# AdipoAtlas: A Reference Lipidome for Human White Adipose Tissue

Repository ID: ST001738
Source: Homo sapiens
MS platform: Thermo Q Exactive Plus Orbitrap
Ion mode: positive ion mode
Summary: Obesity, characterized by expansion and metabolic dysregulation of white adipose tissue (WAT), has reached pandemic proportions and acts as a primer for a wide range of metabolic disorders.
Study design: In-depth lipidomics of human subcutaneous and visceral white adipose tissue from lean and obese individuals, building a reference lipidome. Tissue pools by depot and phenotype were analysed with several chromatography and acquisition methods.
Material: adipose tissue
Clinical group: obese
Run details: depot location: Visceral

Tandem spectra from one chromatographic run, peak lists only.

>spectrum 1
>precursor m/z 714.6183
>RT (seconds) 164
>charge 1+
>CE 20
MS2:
1) 59.0500|113
2) 87.0444|41
3) 89.0604|187
4) 117.0912|108
5) 133.0858|150
6) 157.0664|39
7) 177.1121|74
8) 218.8931|32
9) 242.1729|31
10) 282.2197|35
11) 283.2632|999
12) 295.9871|37
13) 413.3064|110
14) 441.3338|130
15) 511.7796|33
16) 603.9156|35
17) 679.5665|79

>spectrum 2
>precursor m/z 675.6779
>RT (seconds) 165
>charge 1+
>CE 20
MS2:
1) 57.0344|145
2) 59.0501|999
3) 103.9705|102
4) 115.0756|207
5) 117.0912|743
6) 118.0947|139
7) 133.0856|137
8) 138.1807|114
9) 146.0932|148
10) 175.1328|245
11) 204.0830|104
12) 233.1757|255
13) 285.8823|107

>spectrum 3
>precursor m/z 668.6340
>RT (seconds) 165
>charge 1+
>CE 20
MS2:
1) 59.0500|999
2) 87.0450|313
3) 89.0603|435
4) 95.9605|252
5) 117.0915|548
6) 171.8593|253
7) 199.1326|786
8) 213.2380|261
9) 215.1278|322
10) 276.1581|293
11) 352.9166|247
12) 650.5437|298

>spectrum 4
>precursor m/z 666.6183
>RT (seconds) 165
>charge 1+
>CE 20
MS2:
1) 59.0501|999
2) 60.0536|52
3) 71.0958|894
4) 71.0993|147
5) 87.0448|90
6) 89.0607|116
7) 99.0809|64
8) 115.0753|150
9) 117.0915|524
10) 118.0947|113
11) 133.0863|85
12) 155.1818|54
13) 175.1326|281
14) 176.1361|63
15) 233.1753|153
16) 283.2629|304
17) 291.2146|64
18) 307.1542|53
19) 484.7479|55

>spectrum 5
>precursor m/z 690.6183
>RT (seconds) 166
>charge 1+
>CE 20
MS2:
1) 57.0343|231
2) 59.0502|999
3) 59.0538|148
4) 89.0605|221
5) 90.8801|157
6) 115.0755|297
7) 117.0913|768
8) 133.0863|227
9) 165.8234|179
10) 171.1383|369
11) 175.1335|275
12) 212.2418|176
13) 242.1305|172
14) 313.9799|175
15) 359.2026|190
16) 378.2683|417
17) 569.8627|190

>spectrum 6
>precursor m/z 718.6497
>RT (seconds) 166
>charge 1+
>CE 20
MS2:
1) 59.0501|355
2) 82.1109|360
3) 89.0603|605
4) 133.0858|469
5) 184.0737|999
6) 210.2651|403

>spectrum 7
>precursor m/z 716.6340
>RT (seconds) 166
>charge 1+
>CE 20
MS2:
1) 57.0346|191
2) 59.0501|999
3) 73.0295|85
4) 85.0656|74
5) 87.0448|200
6) 89.0603|348
7) 93.9425|75
8) 101.0603|862
9) 115.0760|172
10) 117.0912|612
11) 131.0886|99
12) 133.0861|361
13) 146.0932|98
14) 154.1691|74
15) 157.1211|116
16) 175.1173|85
17) 175.1332|379
18) 177.1124|221
19) 233.1742|230
20) 283.2642|125
21) 284.2661|86
22) 363.8061|75
23) 385.8122|304

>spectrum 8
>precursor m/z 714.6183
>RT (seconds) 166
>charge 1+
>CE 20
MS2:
1) 59.0501|212
2) 87.0448|53
3) 89.0605|193
4) 101.0601|90
5) 117.0915|131
6) 133.0861|160
7) 163.1336|56
8) 175.1329|63
9) 177.1119|54
10) 233.1741|63
11) 233.2837|49
12) 283.2635|999
13) 313.2724|65
14) 327.2888|49
15) 341.3061|62
16) 413.3076|384
17) 441.3396|274
18) 563.5416|58
19) 579.5355|91
20) 679.5660|270

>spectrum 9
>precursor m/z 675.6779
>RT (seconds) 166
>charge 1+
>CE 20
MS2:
1) 59.0501|910
2) 69.9852|134
3) 73.0293|139
4) 96.9936|115
5) 115.0761|222
6) 117.0914|999
7) 133.0866|158
8) 175.1334|480
9) 175.1489|115
10) 178.9914|133
11) 233.1756|238
12) 242.7648|136
13) 254.2150|132

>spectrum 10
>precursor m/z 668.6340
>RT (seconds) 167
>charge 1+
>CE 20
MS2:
1) 59.0501|953
2) 89.0610|294
3) 97.1023|277
4) 106.1197|246
5) 117.0911|459
6) 175.1332|383
7) 184.0623|282
8) 199.1343|578
9) 215.1283|431
10) 227.2012|343
11) 257.8383|312
12) 313.2714|428
13) 397.2827|272
14) 412.3119|999
15) 650.5412|610

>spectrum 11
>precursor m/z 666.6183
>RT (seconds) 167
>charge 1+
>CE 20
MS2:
1) 57.0345|72
2) 59.0501|999
3) 65.8831|67
4) 87.0448|70
5) 87.0682|58
6) 101.0968|78
7) 115.0759|127
8) 117.0914|697
9) 118.0948|61
10) 133.0859|120
11) 135.9450|57
12) 175.1325|372
13) 176.1370|101
14) 177.1124|92
15) 194.9979|63
16) 233.1752|156
17) 283.2632|312

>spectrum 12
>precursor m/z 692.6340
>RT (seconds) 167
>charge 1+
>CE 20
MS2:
1) 59.0501|296
2) 71.0946|999
3) 71.0987|177
4) 73.0291|177
5) 76.9437|368
6) 76.9487|943
7) 87.0448|147
8) 89.0605|117
9) 133.0861|191
10) 173.1300|170
11) 379.2622|193
12) 380.2658|242
13) 454.3029|105

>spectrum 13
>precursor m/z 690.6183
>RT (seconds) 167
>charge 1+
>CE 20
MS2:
1) 57.0344|152
2) 59.0501|999
3) 73.0292|141
4) 87.0450|186
5) 115.0758|167
6) 117.0916|399
7) 133.0861|152
8) 171.1382|356
9) 175.1330|252
10) 233.1755|259
11) 378.2659|354
12) 452.3090|126

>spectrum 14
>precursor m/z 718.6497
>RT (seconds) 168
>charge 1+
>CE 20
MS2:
1) 59.0501|454
2) 89.0599|484
3) 184.0730|999
4) 231.7772|410
5) 263.2394|420
6) 366.0073|467
7) 443.2505|456
8) 454.0534|420

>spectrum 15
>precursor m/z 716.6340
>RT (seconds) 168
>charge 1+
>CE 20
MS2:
1) 57.0345|128
2) 59.0501|999
3) 72.0928|76
4) 73.0293|105
5) 87.0447|220
6) 89.0605|301
7) 90.9671|79
8) 101.0602|942
9) 101.0965|154
10) 115.0758|194
11) 117.0914|653
12) 133.0865|322
13) 151.1159|75
14) 175.1338|329
15) 177.1121|301
16) 190.1199|184
17) 191.9832|75
18) 233.1751|339
19) 301.9231|95
20) 385.8117|275

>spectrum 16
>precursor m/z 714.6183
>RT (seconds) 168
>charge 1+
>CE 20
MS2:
1) 52.9192|61
2) 59.0502|321
3) 89.0604|120
4) 97.8986|50
5) 101.0605|58
6) 115.0761|73
7) 117.0917|202
8) 126.9333|60
9) 157.0673|127
10) 177.1121|76
11) 200.2451|51
12) 283.2628|585
13) 313.2748|229
14) 341.3049|214
15) 413.3073|999
16) 413.3563|90
17) 441.3377|935
18) 579.5359|253
19) 679.5712|802
20) 699.5861|59

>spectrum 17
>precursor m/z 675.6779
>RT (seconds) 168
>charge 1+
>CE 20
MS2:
1) 59.0501|999
2) 117.0915|813
3) 118.0943|137
4) 128.1711|98
5) 129.9705|103
6) 133.0862|127
7) 164.9199|112
8) 175.1330|456
9) 233.1744|204
10) 254.1654|106
11) 291.2183|122
12) 441.8300|111
13) 479.2981|112
14) 522.7846|126

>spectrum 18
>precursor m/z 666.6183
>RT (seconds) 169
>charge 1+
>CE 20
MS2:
1) 59.0501|999
2) 87.0447|77
3) 89.0600|69
4) 101.0965|106
5) 114.0589|58
6) 115.0759|136
7) 117.0915|743
8) 133.0865|146
9) 175.1327|310
10) 176.1360|65
11) 233.1753|213
12) 283.2634|245
13) 322.0624|70
14) 485.2445|63
15) 567.4959|66
16) 603.6619|64

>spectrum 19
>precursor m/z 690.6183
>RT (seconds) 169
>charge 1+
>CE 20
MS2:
1) 59.0502|398
2) 71.0952|999
3) 73.0293|94
4) 87.0447|96
5) 117.0915|226
6) 133.0866|107
7) 171.1387|143
8) 175.1324|138
9) 233.1749|124
10) 378.2672|319

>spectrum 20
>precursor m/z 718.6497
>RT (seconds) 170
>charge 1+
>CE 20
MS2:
1) 77.9572|367
2) 133.0859|422
3) 177.1133|408
4) 184.0736|999
5) 239.8264|438
6) 561.7234|366
7) 598.5345|402

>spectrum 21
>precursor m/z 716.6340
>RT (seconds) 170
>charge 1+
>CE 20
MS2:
1) 57.0344|74
2) 59.0501|999
3) 73.0293|98
4) 87.0450|116
5) 89.0604|190
6) 99.0814|73
7) 101.0602|699
8) 101.0969|112
9) 102.0682|105
10) 115.0755|149
11) 117.0914|725
12) 131.0884|117
13) 133.0861|275
14) 146.0938|68
15) 175.1329|352
16) 177.1127|112
17) 190.1197|79
18) 204.1358|64
19) 233.1751|203
20) 291.2177|80
21) 385.8148|199
22) 414.3125|98
23) 415.3156|76
24) 442.3449|128
25) 581.5451|78
26) 632.6554|73
27) 681.5784|204

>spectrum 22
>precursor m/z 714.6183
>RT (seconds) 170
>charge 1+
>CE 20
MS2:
1) 59.0502|105
2) 89.0608|27
3) 101.0604|36
4) 115.0758|30
5) 117.0915|55
6) 157.0668|99
7) 159.1384|30
8) 180.8696|26
9) 218.8439|23
10) 221.8020|22
11) 227.1994|31
12) 239.2373|39
13) 265.2528|23
14) 267.2692|47
15) 283.2644|150
16) 313.2741|209
17) 341.3064|187
18) 350.3427|24
19) 357.2803|25
20) 360.9276|25
21) 412.3112|63
22) 413.2539|22
23) 413.3071|984
24) 440.3420|42
25) 441.2774|38
26) 441.3389|999
27) 444.7018|27
28) 579.5363|252
29) 580.5352|32
30) 679.5690|729

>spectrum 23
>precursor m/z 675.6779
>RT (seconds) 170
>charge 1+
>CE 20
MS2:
1) 59.0501|999
2) 89.0603|116
3) 115.0758|205
4) 117.0915|859
5) 131.0890|101
6) 133.0867|118
7) 175.1328|369
8) 190.1206|146
9) 193.2478|103
10) 202.9892|94
11) 204.9785|89
12) 212.8576|92
13) 233.1743|129
14) 257.8150|102
15) 281.2086|106
16) 453.8815|95
17) 531.2115|95

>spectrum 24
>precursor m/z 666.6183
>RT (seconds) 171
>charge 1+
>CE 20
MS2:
1) 57.0343|62
2) 59.0500|999
3) 64.9914|52
4) 73.0293|56
5) 73.0654|48
6) 87.0447|99
7) 89.0606|68
8) 91.0155|54
9) 101.0966|66
10) 115.0757|147
11) 117.0915|645
12) 146.0947|57
13) 173.1180|55
14) 175.1333|297
15) 176.1359|63
16) 201.0265|51
17) 233.1753|159
18) 359.0256|62
19) 412.6990|62
20) 487.5446|55
21) 488.0281|65
22) 540.2656|58

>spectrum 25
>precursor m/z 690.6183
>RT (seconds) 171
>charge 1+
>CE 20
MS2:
1) 59.0500|999
2) 117.0917|668
3) 175.1332|348
4) 378.2672|868

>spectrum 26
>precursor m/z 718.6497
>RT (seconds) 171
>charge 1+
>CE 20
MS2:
1) 59.0501|156
2) 71.0941|999
3) 71.0983|370
4) 81.0593|74
5) 134.9867|85
6) 184.0741|271
7) 189.8594|72
8) 246.9653|76
9) 458.9214|85
10) 568.3161|84
11) 700.1484|82

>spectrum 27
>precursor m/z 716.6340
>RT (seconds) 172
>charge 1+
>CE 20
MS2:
1) 57.0345|157
2) 59.0501|999
3) 73.0293|91
4) 87.0448|162
5) 89.0600|214
6) 101.0604|661
7) 101.0967|119
8) 115.0758|134
9) 117.0915|682
10) 124.0811|138
11) 131.0890|169
12) 133.0859|262
13) 175.1327|365
14) 177.1123|219
15) 190.1201|94
16) 204.1352|83
17) 218.1523|99
18) 221.1386|97
19) 228.1482|88
20) 233.1745|239
21) 342.3123|83
22) 349.0866|87
23) 385.8138|128
24) 413.3066|198
25) 414.3098|247
26) 415.3126|252
27) 441.3381|119
28) 442.3411|276
29) 443.3457|217
30) 492.7425|85
31) 581.5474|90
32) 681.5726|399

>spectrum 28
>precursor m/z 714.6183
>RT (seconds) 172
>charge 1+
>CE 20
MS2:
1) 59.0501|72
2) 95.0863|34
3) 111.1174|24
4) 117.0916|59
5) 157.0669|139
6) 175.0776|29
7) 175.1334|23
8) 239.2377|40
9) 267.2675|37
10) 283.2634|29
11) 313.2740|202
12) 341.3058|215
13) 357.2826|21
14) 412.3123|49
15) 413.3073|999
16) 440.3409|45
17) 441.3387|990
18) 441.4027|21
19) 579.5353|279
20) 615.1552|20
21) 679.5687|822

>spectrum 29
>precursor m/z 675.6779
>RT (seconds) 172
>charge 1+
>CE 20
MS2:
1) 57.0343|108
2) 59.0501|999
3) 89.0606|111
4) 99.0814|89
5) 115.0756|170
6) 117.0912|644
7) 118.0946|126
8) 168.1069|110
9) 175.1331|312
10) 177.1114|83
11) 190.1201|127
12) 200.8022|87
13) 233.1749|222
14) 458.3142|88
15) 482.5802|87
16) 553.8755|86

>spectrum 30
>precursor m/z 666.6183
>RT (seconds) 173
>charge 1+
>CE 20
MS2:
1) 57.0345|96
2) 59.0501|999
3) 80.9485|54
4) 89.0605|78
5) 115.0760|140
6) 117.0913|692
7) 118.0948|63
8) 124.0808|83
9) 175.1331|358
10) 233.1751|171
11) 459.2132|63
12) 459.8810|52
13) 545.5801|58
14) 636.5701|67

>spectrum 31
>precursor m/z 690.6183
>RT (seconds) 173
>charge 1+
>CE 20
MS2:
1) 59.0501|748
2) 117.0915|374
3) 378.2667|999

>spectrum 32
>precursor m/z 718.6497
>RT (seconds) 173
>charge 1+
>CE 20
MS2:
1) 61.0320|353
2) 70.9281|289
3) 117.0910|386
4) 184.0738|999
5) 202.1199|303
6) 510.7055|363

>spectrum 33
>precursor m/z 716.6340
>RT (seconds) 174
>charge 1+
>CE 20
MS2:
1) 57.0345|110
2) 59.0501|999
3) 71.0922|327
4) 71.0969|951
5) 85.0658|75
6) 89.0605|253
7) 101.0603|579
8) 102.0686|83
9) 109.0762|95
10) 110.1407|66
11) 115.0758|139
12) 117.0913|593
13) 124.0816|113
14) 133.0866|237
15) 168.1069|88
16) 175.1192|73
17) 175.1331|391
18) 177.1124|124
19) 233.1753|235
20) 309.8178|74
21) 368.8353|88
22) 385.8129|260
23) 413.3079|86
24) 414.3102|389
25) 415.3149|302
26) 441.3397|139
27) 442.3429|251
28) 443.3459|248
29) 507.7741|71
30) 581.5447|139
31) 681.5782|485

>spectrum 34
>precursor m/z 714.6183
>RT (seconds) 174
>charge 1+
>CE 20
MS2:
1) 59.0500|66
2) 81.0706|28
3) 83.0862|22
4) 97.1018|32
5) 117.0917|34
6) 123.1168|21
7) 157.0668|98
8) 175.1327|29
9) 239.2377|43
10) 267.2682|23
11) 313.2737|217
12) 341.3057|182
13) 357.2812|27
14) 385.3147|22
15) 412.3115|51
16) 413.3074|932
17) 440.3412|52
18) 441.3391|999
19) 441.4018|32
20) 579.5360|241
21) 679.5689|742

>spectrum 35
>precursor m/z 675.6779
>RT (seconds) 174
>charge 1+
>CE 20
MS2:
1) 57.0344|97
2) 59.0501|999
3) 87.0449|84
4) 87.9594|57
5) 101.0970|66
6) 115.0757|83
7) 117.0913|605
8) 146.0943|84
9) 150.1877|95
10) 151.9347|77
11) 175.1334|305
12) 233.1745|189

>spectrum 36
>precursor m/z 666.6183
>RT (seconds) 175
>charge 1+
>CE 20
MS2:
1) 56.0268|57
2) 57.0345|140
3) 59.0501|999
4) 89.0604|102
5) 99.0808|93
6) 101.0602|75
7) 101.0964|67
8) 115.0759|172
9) 117.0914|755
10) 133.0855|65
11) 175.1328|354
12) 177.1120|65
13) 233.1749|182
14) 241.1535|72
15) 246.8317|52
16) 269.7152|51
17) 285.3063|69
18) 291.2167|83
19) 361.2072|59

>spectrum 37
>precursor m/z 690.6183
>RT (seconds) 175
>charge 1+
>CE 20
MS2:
1) 59.0501|999
2) 87.0449|234
3) 117.0915|679
4) 175.1334|253
5) 233.1751|290
6) 378.2668|573
7) 452.3042|218

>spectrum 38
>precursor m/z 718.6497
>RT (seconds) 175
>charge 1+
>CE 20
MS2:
1) 133.0860|468
2) 175.1333|451
3) 184.0740|999
4) 191.2254|365
5) 198.1254|362
6) 199.1339|337
7) 212.7825|385
8) 333.9919|317
9) 483.0394|348

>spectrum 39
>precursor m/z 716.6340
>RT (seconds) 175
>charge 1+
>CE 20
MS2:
1) 52.9237|51
2) 57.0346|134
3) 59.0501|999
4) 60.0537|59
5) 73.0293|62
6) 87.0449|144
7) 89.0606|188
8) 99.0810|134
9) 101.0603|555
10) 101.0967|81
11) 102.0683|104
12) 103.0759|78
13) 109.0760|80
14) 115.0759|220
15) 117.0914|736
16) 124.0813|73
17) 131.0885|72
18) 133.0860|352
19) 175.1172|69
20) 175.1333|323
21) 177.1120|197
22) 190.1193|88
23) 221.1394|72
24) 233.1754|218
25) 239.8426|54
26) 291.2216|65
27) 385.8123|219
28) 413.3064|88
29) 414.3126|171
30) 415.3125|154
31) 441.3398|86
32) 442.3432|197
33) 443.3450|175
34) 567.4762|83
35) 581.5411|113
36) 681.5750|242

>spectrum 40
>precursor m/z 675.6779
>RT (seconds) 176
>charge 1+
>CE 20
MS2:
1) 57.0345|203
2) 59.0501|999
3) 72.9211|73
4) 87.0450|76
5) 101.0965|130
6) 115.0756|159
7) 117.0913|809
8) 133.0858|132
9) 146.0940|129
10) 175.1326|416
11) 182.8171|88
12) 190.1198|107
13) 200.9153|70
14) 233.1761|159
15) 295.9848|76
